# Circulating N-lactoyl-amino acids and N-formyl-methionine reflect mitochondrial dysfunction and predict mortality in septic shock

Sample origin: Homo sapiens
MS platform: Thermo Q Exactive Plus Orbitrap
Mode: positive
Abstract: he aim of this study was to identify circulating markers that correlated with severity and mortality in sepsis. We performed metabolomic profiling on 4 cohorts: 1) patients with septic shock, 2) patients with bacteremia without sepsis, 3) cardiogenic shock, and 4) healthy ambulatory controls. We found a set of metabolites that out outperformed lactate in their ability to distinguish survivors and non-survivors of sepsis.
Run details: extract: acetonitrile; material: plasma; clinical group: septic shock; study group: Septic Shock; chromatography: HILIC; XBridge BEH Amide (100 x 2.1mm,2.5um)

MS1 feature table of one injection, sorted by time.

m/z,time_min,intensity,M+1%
168.077,4.37,7.5e4,-
114.055,4.39,1.1e6,-
769.365,4.39,9.8e5,35
344.158,4.39,5.0e5,-
226.128,4.39,4.7e5,-
400.269,4.39,3.8e5,23
163.096,4.39,3.4e5,-
305.149,4.39,3.1e5,-
604.312,4.39,3.1e5,30
191.114,4.39,2.3e5,-
279.134,4.39,2.2e5,-
293.136,4.39,2.0e5,-
159.113,4.39,1.6e5,-
191.091,4.39,1.5e5,-
247.106,4.39,1.4e5,-
632.399,4.39,1.2e5,-
253.143,4.39,1.1e5,-
791.347,4.39,1.1e5,-
403.321,4.39,9.9e4,-
135.044,4.39,9.5e4,-
218.102,4.39,9.4e4,-
253.100,4.39,8.6e4,-
305.043,4.39,8.5e4,-
615.372,4.39,6.6e4,-
160.097,4.41,9.9e5,-
322.176,4.41,7.6e5,17
380.229,4.41,4.5e5,22
304.161,4.41,3.6e5,-
340.196,4.41,2.6e5,-
237.087,4.41,1.7e5,-
485.276,4.41,1.7e5,-
291.191,4.41,1.1e5,-
838.347,4.41,9.5e4,-
360.131,4.41,6.8e4,-
243.134,4.41,6.7e4,-
274.165,4.43,8.3e5,-
158.081,4.43,6.0e5,-
450.259,4.43,2.4e5,-
140.037,4.43,1.8e5,-
377.218,4.43,1.4e5,-
